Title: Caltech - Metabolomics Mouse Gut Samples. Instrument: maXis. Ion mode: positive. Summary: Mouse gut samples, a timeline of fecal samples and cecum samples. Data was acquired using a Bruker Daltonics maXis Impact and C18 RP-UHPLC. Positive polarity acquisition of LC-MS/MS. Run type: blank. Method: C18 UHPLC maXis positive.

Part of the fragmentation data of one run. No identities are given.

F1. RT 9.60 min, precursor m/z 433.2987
164.9842	347
179.0004	999
180.0002	185
180.9803	297
194.9951	626
197.0113	427
210.9915	285
213.0051	342
229.0013	375
249.0777	221

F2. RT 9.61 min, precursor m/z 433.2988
164.9846	645
179.0001	999
180.9807	426
194.9949	799
197.0104	630
198.9920	308
210.9894	352
213.0052	435
214.9857	280
229.0003	344

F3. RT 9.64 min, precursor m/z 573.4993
149.1334	16
281.2901	29
282.2787	66
298.2492	19
299.3046	40
317.2757	21
318.2578	28
571.4530	42
573.4971	999

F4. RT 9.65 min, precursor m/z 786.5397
785.5309	122
786.0353	91
786.1682	28
786.5392	999

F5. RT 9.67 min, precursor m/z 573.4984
181.0527	18
280.2554	16
282.2784	21
299.3074	20
317.2776	28
318.2573	53
571.4127	16
571.4705	46
573.4969	999

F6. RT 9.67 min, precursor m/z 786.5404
783.1897	35
786.5378	999

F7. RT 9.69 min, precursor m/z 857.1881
441.2932	187
442.2971	50
855.2083	65
857.1879	999

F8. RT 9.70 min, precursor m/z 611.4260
283.2587	51
553.2933	66
609.3543	71
611.4237	999

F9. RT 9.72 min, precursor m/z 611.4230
115.1106	25
611.4254	999

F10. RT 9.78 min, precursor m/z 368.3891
135.1149	43
177.1640	45
200.1971	220
201.2016	44
284.2959	205
366.3784	75
368.3911	999

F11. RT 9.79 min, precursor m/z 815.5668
340.3558	107
341.3550	40
815.5607	999

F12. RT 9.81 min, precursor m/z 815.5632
309.1046	49
338.3419	195
339.3517	46
340.3586	717
341.3603	138
365.1683	142
421.2329	76
815.5626	999

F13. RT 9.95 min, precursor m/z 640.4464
639.4402	101
639.9327	63
640.4453	999
640.6806	15

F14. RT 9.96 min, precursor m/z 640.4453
171.0144	22
601.5141	21
640.4457	999

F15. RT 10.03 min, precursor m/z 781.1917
223.0635	19
281.0502	17
299.0626	32
355.0687	27
356.0714	39
357.0662	42
360.0257	17
361.0267	19
373.0967	17
781.1903	999

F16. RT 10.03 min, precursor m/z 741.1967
149.0441	420
221.0830	254
239.0941	287
281.0500	655
299.0610	999
300.0626	256
341.0164	389
355.0699	316
359.0282	520
415.0369	349

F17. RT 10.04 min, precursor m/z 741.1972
147.0644	263
149.0441	380
239.0940	251
281.0499	616
299.0611	999
300.0613	261
341.0170	331
355.0694	245
359.0274	473
415.0366	283

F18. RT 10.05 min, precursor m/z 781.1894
223.0621	21
299.0635	30
300.0612	17
355.0689	64
356.0693	54
357.0670	63
359.0297	26
361.0266	21
371.1002	19
781.1891	999

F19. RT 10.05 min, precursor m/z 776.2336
223.0630	257
281.0510	174
285.0095	163
299.0606	414
341.0165	163
355.0697	999
356.0692	285
359.0275	306
371.1003	347
429.0883	219

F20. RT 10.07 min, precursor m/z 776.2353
223.0635	343
285.0085	242
299.0611	400
341.0165	232
355.0701	999
356.0706	283
357.0675	206
359.0282	390
371.1007	328
429.0897	255

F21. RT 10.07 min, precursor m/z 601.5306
124.0844	39
178.9977	61
180.9789	32
197.0116	51
213.0053	30
228.9999	26
282.2791	59
346.2826	24
599.4999	26
601.5303	999

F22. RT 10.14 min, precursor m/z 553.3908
278.2512	111
280.2623	215
282.2767	586
299.3005	116
302.2451	94
313.1797	375
313.2840	107
550.6290	999
551.6336	358
553.3965	163

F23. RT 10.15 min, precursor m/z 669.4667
668.4532	106
668.9624	133
669.4656	999

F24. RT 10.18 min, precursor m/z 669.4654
124.0916	24
153.0003	24
669.4660	999

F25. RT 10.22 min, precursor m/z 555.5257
280.2653	681
281.2670	110
281.2893	162
282.2784	999
283.2812	248
297.2875	270
299.3047	234
300.3046	66
535.5156	164
536.5254	115

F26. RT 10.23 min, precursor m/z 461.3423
121.0130	128
139.0021	133
189.1284	131
199.1108	114
201.1626	143
219.1732	321
293.1505	131
349.2184	165
405.2762	88
461.3399	999

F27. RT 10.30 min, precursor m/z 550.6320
280.2602	78
282.2786	201
295.2719	56
296.2665	87
297.2920	111
299.3038	72
547.3649	53
550.6284	999

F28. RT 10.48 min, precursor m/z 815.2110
149.0429	162
221.0843	154
239.0953	271
281.0513	317
299.0611	436
355.0699	999
356.0692	319
357.0685	229
359.0278	168
415.0344	171

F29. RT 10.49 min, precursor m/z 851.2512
223.0635	187
299.0609	196
355.0685	999
356.0702	357
357.0686	230
359.0284	271
371.1009	404
372.1031	189
429.0878	277
445.1212	170

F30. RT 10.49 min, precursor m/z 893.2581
223.0629	164
281.0505	154
299.0611	260
341.0164	141
355.0689	999
356.0696	358
357.0664	244
359.0286	268
371.1007	245
429.0892	262

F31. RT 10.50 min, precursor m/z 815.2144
149.0441	194
221.0834	247
239.0941	293
281.0500	280
285.0088	209
299.0613	483
355.0692	999
356.0703	344
357.0681	207
359.0277	213

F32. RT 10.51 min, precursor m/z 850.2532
223.0628	228
281.0500	184
285.0085	155
299.0621	270
355.0692	999
356.0691	368
357.0671	215
359.0279	256
371.1004	377
429.0891	249

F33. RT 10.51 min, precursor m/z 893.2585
223.0629	165
281.0495	147
299.0615	240
341.0172	139
355.0693	999
356.0702	340
357.0660	198
359.0274	276
371.1006	275
429.0888	219

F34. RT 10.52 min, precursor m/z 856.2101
223.0623	104
299.0609	107
355.0705	276
356.0694	326
357.0681	354
358.0677	113
359.0345	102
361.0253	106
373.0983	127
856.2078	999

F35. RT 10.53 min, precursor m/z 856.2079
283.0470	118
285.0091	104
299.0628	130
355.0714	117
356.0713	156
357.0682	438
358.0698	153
359.0616	103
372.0932	121
856.2021	999

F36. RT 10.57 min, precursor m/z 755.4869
443.2925	249
445.2768	150
459.2890	156
460.2898	359
461.2976	211
471.2882	143
487.2825	135
654.4261	999
655.4299	805
666.4240	266

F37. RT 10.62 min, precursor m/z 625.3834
393.9710	31
455.9864	21
475.9952	29
477.9894	51
540.0067	134
541.0070	31
558.0172	39
622.0294	999
623.0327	245

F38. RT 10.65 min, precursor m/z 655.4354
255.1343	27
407.3062	17
443.2965	19
445.2753	221
446.2743	58
460.2935	696
461.2989	255
462.3029	44
655.4345	999

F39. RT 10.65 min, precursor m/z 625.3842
393.9707	32
413.9778	24
455.9876	21
475.9934	21
477.9907	47
540.0063	117
541.0048	22
558.0161	34
622.0295	999
623.0329	255

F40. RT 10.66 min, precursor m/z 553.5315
280.2640	183
282.2794	397
297.2896	161
298.2752	999
299.2753	122
315.3001	209
316.3048	111
550.6296	251
551.6321	118
553.5374	101

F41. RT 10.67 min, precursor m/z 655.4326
153.0024	41
171.0125	88
255.1357	47
445.2729	220
446.2760	108
460.2925	763
461.2993	215
479.3213	42
652.4622	42
655.4319	999

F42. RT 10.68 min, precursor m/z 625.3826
393.9694	26
455.9866	21
475.9940	22
477.9894	52
540.0057	133
541.0120	27
558.0165	39
622.0287	999
623.0311	260

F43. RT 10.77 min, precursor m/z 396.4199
130.1571	117
284.2920	64
340.3605	108
341.3644	59
396.4189	999

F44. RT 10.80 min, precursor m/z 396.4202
130.1579	124
340.3587	188
341.3586	31
396.4198	999

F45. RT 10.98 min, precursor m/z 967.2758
223.0630	136
281.0507	148
299.0609	204
355.0685	999
356.0698	302
357.0678	179
359.0282	274
371.1006	328
429.0881	509
430.0888	222

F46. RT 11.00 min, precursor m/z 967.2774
281.0511	169
299.0611	174
341.0164	191
355.0696	999
356.0707	270
357.0670	189
359.0284	287
371.1001	340
429.0883	502
430.0893	202

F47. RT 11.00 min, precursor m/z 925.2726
223.0625	177
299.0610	207
355.0693	999
356.0694	331
357.0669	186
359.0278	240
371.0999	375
372.1011	157
429.0907	330
445.1205	156

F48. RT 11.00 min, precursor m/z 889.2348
221.0829	495
225.0413	368
239.0929	575
281.0498	336
299.0599	535
341.0193	433
355.0689	999
356.0699	364
359.0279	829
429.0884	662

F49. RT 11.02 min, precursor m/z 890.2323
149.0434	232
221.0819	573
225.0418	291
239.0935	344
299.0620	378
341.0175	292
355.0683	999
359.0279	694
360.0291	242
429.0899	438

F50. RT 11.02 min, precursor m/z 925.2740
281.0505	127
299.0602	238
341.0162	133
355.0699	999
356.0712	238
357.0650	229
359.0284	238
371.1008	399
429.0886	344
430.0885	138

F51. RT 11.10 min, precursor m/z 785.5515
785.5472	999
786.0511	770

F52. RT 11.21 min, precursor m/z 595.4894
194.9980	49
433.3025	105
595.4883	999

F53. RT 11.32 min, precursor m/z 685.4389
683.5157	50
685.4352	999

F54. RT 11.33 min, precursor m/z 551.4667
550.4932	50
550.6304	642
551.3586	132
551.4664	999
551.6339	209

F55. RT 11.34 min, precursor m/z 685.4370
685.4370	999

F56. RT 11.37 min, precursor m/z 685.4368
685.4368	999

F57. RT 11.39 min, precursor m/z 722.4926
495.2677	162
496.2696	60
551.3281	215
552.3334	74
607.3927	147
608.3929	89
663.4531	121
664.4586	56
685.4366	999
686.4406	241

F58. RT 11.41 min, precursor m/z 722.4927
495.2657	139
496.2715	53
551.3279	155
552.3320	55
607.3909	144
608.3951	59
663.4545	97
664.4569	56
685.4370	999
686.4414	205

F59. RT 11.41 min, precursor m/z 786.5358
124.0864	999
125.0830	171
495.2666	287
496.2697	130
551.3297	437
552.3354	120
607.3914	484
608.3955	177
663.4561	275
664.4601	129

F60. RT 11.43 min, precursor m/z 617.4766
455.9799	20
475.9993	26
477.9904	28
540.0115	60
558.0164	45
559.5181	999
560.5182	356
561.5270	61

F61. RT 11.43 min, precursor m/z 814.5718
559.5196	68
814.5721	999

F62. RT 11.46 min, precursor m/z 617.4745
477.9879	34
540.0052	26
558.0197	25
559.5184	999
560.5204	424
561.5263	44

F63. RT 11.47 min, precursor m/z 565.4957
282.2781	274
299.3045	140
561.5231	65
562.4080	57
562.5258	999
563.3826	57
563.5331	188

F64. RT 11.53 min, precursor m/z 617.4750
353.9468	64
413.9727	59
455.9882	94
477.9925	121
540.0074	181
558.0150	71
559.5208	999
560.5183	492
561.5273	99
615.5779	467

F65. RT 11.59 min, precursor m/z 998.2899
299.0598	241
341.0150	188
355.0701	999
356.0741	265
357.0663	263
359.0292	300
371.1011	486
429.0894	356
430.0843	198
445.1206	153

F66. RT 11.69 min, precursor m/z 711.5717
90.9765	46
641.5098	57
709.1643	51
711.5757	999

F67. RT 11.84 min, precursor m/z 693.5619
559.5168	128
693.5615	999

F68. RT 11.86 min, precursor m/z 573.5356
132.9865	38
158.9629	49
573.5342	999

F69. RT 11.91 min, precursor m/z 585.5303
90.9773	32
583.4545	39
583.5228	30
585.5315	999

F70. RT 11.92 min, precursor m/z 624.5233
333.9493	33
393.9635	45
415.9710	29
455.9902	37
475.9896	27
477.9866	50
540.0092	135
558.0150	42
622.0281	999
624.5273	539

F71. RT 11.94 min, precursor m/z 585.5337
519.2597	16
585.5331	999

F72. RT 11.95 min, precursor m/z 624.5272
455.9876	25
476.0006	34
477.9910	33
540.0103	106
540.9944	22
558.0167	23
622.0276	999
624.5279	82

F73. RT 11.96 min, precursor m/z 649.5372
649.4482	29
649.5392	999

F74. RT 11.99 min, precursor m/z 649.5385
647.4406	54
649.5350	999
